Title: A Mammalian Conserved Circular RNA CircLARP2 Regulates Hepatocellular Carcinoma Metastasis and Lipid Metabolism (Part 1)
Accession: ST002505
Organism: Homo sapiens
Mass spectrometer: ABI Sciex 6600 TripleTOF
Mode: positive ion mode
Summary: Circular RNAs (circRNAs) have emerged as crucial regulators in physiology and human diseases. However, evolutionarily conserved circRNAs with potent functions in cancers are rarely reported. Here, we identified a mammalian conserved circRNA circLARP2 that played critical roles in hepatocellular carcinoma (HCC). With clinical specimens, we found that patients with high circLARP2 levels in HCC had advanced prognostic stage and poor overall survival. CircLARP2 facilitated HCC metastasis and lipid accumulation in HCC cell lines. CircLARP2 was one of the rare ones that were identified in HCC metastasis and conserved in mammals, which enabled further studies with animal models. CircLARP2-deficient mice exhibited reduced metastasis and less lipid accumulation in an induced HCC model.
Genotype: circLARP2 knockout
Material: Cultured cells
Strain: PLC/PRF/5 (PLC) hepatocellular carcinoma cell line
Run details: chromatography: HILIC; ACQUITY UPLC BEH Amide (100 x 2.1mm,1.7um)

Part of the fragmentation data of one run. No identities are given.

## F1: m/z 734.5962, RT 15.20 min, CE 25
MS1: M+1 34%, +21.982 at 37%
86.0967 : 3
184.0730 : 100
185.0766 : 7
432.3504 : 36
450.3612 : 72
468.3722 : 4
473.3745 : 4
492.4094 : 5
734.6008 : 34

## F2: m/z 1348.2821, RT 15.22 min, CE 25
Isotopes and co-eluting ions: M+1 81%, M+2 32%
672.6254 : 72
698.6407 : 100

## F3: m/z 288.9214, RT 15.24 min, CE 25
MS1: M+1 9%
90.9770 : 100
220.9342 : 60

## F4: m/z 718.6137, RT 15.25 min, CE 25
184.0730 : 100
282.2786 : 9
339.2882 : 5
577.5179 : 8
718.6079 : 11

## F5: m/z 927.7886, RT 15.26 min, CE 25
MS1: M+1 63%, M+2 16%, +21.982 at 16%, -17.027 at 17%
86.0968 : 4
184.0729 : 100

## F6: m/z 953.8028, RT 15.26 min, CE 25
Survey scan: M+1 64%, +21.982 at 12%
86.0968 : 5
184.0730 : 100

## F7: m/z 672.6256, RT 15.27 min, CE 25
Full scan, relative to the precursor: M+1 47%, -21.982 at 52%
672.6251 : 100

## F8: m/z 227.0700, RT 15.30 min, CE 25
84.9601 : 19
90.9770 : 100
102.9705 : 3
125.9863 : 10
143.9966 : 15
158.9638 : 16
163.0274 : 5

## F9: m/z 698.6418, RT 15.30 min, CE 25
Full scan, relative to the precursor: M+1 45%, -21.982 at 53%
698.6407 : 100

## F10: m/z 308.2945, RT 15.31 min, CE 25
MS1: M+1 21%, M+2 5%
90.9770 : 2
291.1944 : 1
308.2941 : 100

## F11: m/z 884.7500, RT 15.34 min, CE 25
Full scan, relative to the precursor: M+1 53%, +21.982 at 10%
86.0968 : 4
184.0729 : 100
884.7507 : 7

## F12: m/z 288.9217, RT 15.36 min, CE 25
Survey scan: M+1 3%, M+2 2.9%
90.9769 : 100
220.9340 : 58

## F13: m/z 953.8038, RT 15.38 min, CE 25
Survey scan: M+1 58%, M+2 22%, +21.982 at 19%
86.0969 : 5
184.0729 : 100

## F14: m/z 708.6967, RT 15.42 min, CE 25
146.9816 : 4
184.0725 : 14
185.0761 : 5
252.2688 : 6
264.2682 : 100
278.2838 : 20
282.2776 : 13
439.2024 : 6
495.2649 : 68
496.2743 : 3
551.3276 : 85
552.3307 : 7
607.3898 : 93
608.3942 : 8
628.6342 : 13
646.6483 : 55
663.4524 : 68
664.4521 : 9
673.6110 : 4

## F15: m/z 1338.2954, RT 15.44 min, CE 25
674.6404 : 62
686.6411 : 100
687.6448 : 3

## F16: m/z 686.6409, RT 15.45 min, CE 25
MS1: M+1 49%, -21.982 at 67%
686.6405 : 100

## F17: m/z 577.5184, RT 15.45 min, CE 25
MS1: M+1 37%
81.0703 : 14
83.0859 : 13
85.1016 : 8
93.0702 : 1
95.0858 : 20
97.1015 : 10
107.0854 : 2
109.1013 : 13
111.1171 : 4
121.1011 : 6
123.1167 : 7
125.1324 : 1
135.1167 : 7
137.1323 : 3
149.1324 : 3
151.1476 : 2
165.1629 : 2
239.2361 : 7
247.2403 : 3
265.2505 : 8
301.8521 : 1
577.5159 : 100

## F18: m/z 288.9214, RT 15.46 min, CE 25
90.9769 : 100
220.9340 : 58

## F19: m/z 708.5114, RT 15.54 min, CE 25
95.0855 : 3
184.0730 : 14
185.0759 : 3
252.2672 : 8
264.2681 : 100
266.2849 : 3
278.2835 : 26
282.2783 : 12
292.3003 : 9
296.2935 : 3
411.3453 : 3
439.2039 : 3
495.2655 : 49
551.3272 : 71
607.2775 : 3
607.3898 : 72
616.6374 : 4
628.6403 : 11
646.6484 : 59
663.4518 : 57

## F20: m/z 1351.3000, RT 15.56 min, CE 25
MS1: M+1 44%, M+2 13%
686.6412 : 100
687.6456 : 98

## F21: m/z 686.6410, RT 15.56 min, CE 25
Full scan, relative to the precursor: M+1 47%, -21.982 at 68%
686.6404 : 100

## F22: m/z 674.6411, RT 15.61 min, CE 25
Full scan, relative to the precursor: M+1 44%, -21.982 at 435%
292.2992 : 1
674.6403 : 100

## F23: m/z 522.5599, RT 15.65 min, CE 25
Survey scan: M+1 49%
81.0702 : 1
95.0859 : 1
109.1013 : 1
184.0730 : 1
298.3099 : 1
504.5056 : 1
522.5612 : 100

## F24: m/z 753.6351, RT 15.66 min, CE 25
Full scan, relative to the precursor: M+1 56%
88.1125 : 1
102.1276 : 1
146.9814 : 1
339.2897 : 1
361.2718 : 1
415.3549 : 1
753.6348 : 100

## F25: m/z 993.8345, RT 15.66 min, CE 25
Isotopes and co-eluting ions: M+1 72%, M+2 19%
86.0968 : 5
184.0728 : 100

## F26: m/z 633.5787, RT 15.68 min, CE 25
95.0859 : 2
252.2684 : 4
253.2710 : 3
264.2681 : 40
265.2714 : 32
282.2785 : 6
283.2820 : 5
615.6249 : 7
633.5725 : 100

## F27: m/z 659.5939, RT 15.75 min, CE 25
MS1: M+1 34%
89.0600 : 1
95.0856 : 1
133.0860 : 1
264.2688 : 1
659.5922 : 100

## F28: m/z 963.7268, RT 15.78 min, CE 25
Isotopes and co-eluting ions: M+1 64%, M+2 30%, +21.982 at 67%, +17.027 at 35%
165.1271 : 6
235.1687 : 4
291.2310 : 100
329.2470 : 4
347.2573 : 17
648.4708 : 7
655.4918 : 16
780.7181 : 21

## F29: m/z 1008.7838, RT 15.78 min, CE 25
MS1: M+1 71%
165.1278 : 3
291.2311 : 100
347.2576 : 18
655.4924 : 28
923.7259 : 3
963.7244 : 12

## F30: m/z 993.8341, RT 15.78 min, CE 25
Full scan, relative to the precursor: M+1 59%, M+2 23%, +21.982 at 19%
86.0968 : 4
184.0728 : 100

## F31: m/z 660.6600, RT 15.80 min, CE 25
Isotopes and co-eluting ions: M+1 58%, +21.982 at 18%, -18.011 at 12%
95.0859 : 3
252.2686 : 10
264.2681 : 100
266.2834 : 6
278.2837 : 59
280.2993 : 9
282.2784 : 16
292.2993 : 85
296.2936 : 9
310.3101 : 15
630.6529 : 4
642.6533 : 12

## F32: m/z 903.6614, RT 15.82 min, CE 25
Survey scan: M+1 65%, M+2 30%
86.0966 : 3
184.0730 : 90
185.0766 : 22
186.0777 : 13
301.1402 : 3
604.5300 : 3
776.5886 : 3
888.6256 : 22
903.6550 : 100

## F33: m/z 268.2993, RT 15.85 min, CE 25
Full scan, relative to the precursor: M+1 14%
80.9483 : 1
90.9768 : 1
250.1861 : 1
251.2006 : 2
268.2990 : 100

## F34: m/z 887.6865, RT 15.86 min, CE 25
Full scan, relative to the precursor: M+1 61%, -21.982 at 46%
184.0729 : 1
219.0622 : 1
872.6653 : 1
887.6856 : 100

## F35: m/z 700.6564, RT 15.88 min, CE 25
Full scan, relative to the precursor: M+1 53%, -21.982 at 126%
700.6556 : 100

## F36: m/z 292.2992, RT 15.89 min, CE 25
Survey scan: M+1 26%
82.0656 : 1
292.2989 : 100

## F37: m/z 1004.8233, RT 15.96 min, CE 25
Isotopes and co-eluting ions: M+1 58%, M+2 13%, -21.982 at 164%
86.0967 : 5
184.0729 : 100
821.7527 : 8
1004.8207 : 12

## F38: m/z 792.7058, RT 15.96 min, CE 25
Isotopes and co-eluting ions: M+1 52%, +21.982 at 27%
86.0967 : 3
184.0730 : 100
264.2681 : 11
493.4176 : 4
495.4352 : 3
520.4402 : 4
521.4449 : 3
651.5339 : 5

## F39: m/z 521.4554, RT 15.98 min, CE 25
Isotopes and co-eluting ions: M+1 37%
81.0703 : 15
83.0859 : 11
85.1016 : 8
93.0702 : 3
95.0858 : 21
97.1015 : 11
107.0857 : 3
109.1013 : 13
111.1169 : 7
121.1011 : 10
123.1169 : 9
135.1166 : 9
137.1323 : 6
149.1323 : 4
183.1741 : 2
211.2052 : 11
219.2103 : 3
237.2208 : 8
264.2677 : 4
265.2747 : 4
503.5015 : 7
521.4534 : 100

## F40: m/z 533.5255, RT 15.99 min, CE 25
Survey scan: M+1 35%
533.5253 : 100

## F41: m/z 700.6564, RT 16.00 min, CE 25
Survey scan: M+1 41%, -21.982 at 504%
184.0730 : 2
282.2791 : 1
700.6559 : 100

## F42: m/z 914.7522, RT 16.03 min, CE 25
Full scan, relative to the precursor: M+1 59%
86.0968 : 4
184.0729 : 100
914.7611 : 8

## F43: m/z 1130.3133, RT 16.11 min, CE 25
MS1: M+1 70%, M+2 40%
91.0577 : 14
149.0446 : 28
167.0551 : 30
221.0838 : 31
225.0423 : 42
239.0944 : 82
240.0952 : 19
281.0506 : 14
285.0088 : 21
299.0609 : 91
300.0617 : 28
301.0588 : 20
355.0692 : 100
356.0697 : 43
357.0674 : 38
359.0276 : 64
360.0285 : 26
361.0255 : 26
415.0361 : 14
429.0876 : 40
430.0883 : 21
431.0860 : 22

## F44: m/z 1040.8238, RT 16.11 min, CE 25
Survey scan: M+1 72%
86.0968 : 4
184.0729 : 100
1040.8225 : 12

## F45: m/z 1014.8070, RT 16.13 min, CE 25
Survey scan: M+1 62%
86.0968 : 4
184.0729 : 100
1014.8084 : 12

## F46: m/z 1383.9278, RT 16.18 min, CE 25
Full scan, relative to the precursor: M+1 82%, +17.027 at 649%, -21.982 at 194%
81.0702 : 5
95.0858 : 5
109.1013 : 4
256.9579 : 11
274.9686 : 100
521.4549 : 9
535.4707 : 28
547.4724 : 11
549.4858 : 12
561.4877 : 14
563.5020 : 11
575.5028 : 27
589.5173 : 11
795.4176 : 6
809.4337 : 14
821.4323 : 8
823.4464 : 8
835.4476 : 8
837.4630 : 8
849.4634 : 16
863.4806 : 5
1383.9222 : 11

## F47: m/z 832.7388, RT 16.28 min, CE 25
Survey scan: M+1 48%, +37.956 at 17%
86.0967 : 4
184.0730 : 100
185.0759 : 4
355.0689 : 3

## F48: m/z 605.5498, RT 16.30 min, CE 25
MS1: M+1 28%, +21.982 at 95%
81.0703 : 12
83.0859 : 11
85.1016 : 6
93.0700 : 2
95.0858 : 17
96.0890 : 2
97.1015 : 11
109.1013 : 10
111.1169 : 6
121.1013 : 6
123.1167 : 5
135.1167 : 6
137.1323 : 2
149.1324 : 3
151.1475 : 2
247.2430 : 2
264.2684 : 5
265.2519 : 4
266.2557 : 3
267.2663 : 3
587.5965 : 2
605.5452 : 100

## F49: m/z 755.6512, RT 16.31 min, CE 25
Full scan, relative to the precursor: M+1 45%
146.9813 : 1
184.0730 : 1
339.2889 : 1
361.2686 : 1
451.4148 : 1
473.3954 : 1
737.7208 : 1
755.6508 : 100

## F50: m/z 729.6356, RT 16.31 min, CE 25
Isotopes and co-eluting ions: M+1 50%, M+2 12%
184.0730 : 2
313.2743 : 1
335.2557 : 1
473.3975 : 1
729.6349 : 100

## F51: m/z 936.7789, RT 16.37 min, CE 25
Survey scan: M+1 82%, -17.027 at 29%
95.0865 : 65
184.0729 : 100
197.0811 : 79
283.2633 : 79
300.8243 : 66
312.2968 : 64
632.3160 : 77

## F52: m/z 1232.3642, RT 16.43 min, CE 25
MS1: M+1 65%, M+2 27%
91.9634 : 48
133.8221 : 43
155.0178 : 47
184.0731 : 61
197.0803 : 100
355.0702 : 76

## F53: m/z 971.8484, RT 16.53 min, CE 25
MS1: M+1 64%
86.0968 : 4
184.0729 : 100

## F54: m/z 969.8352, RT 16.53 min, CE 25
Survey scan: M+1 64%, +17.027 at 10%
86.0968 : 4
184.0729 : 100

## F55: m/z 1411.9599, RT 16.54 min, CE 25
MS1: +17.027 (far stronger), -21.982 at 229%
81.0703 : 5
83.0859 : 4
95.0858 : 6
256.9580 : 11
274.9685 : 100
535.4712 : 6
547.4706 : 4
549.4868 : 13
561.4868 : 9
563.5021 : 28
575.5021 : 28
577.5173 : 9
589.5181 : 12
603.5332 : 6
809.4289 : 4
823.4468 : 7
835.4489 : 5
837.4628 : 15
849.4628 : 14
851.4788 : 5
863.4780 : 7
1411.9591 : 10

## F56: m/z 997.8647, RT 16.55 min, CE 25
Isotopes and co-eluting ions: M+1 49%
86.0968 : 4
184.0729 : 100

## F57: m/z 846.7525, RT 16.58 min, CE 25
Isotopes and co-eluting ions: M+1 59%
95.0862 : 20
121.1015 : 13
184.0730 : 100
196.2058 : 12
546.4617 : 20
547.4694 : 29
548.4727 : 42
549.4792 : 49
574.4872 : 36
575.4938 : 59

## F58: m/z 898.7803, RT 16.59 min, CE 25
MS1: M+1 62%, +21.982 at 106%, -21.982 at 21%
86.0966 : 4
95.0856 : 4
184.0729 : 100
211.0954 : 6
369.3529 : 7

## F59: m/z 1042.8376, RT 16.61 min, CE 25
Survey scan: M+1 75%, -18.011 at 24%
86.0968 : 4
184.0729 : 100
1042.8403 : 12

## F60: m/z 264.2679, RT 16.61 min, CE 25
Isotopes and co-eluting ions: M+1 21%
82.0655 : 1
264.2679 : 100

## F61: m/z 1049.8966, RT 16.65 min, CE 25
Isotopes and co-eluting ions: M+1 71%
86.0968 : 4
184.0729 : 100

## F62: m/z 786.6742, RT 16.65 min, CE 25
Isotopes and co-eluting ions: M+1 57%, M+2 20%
184.0729 : 100
369.3508 : 20

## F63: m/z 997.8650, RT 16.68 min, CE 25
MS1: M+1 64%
86.0968 : 4
184.0729 : 100
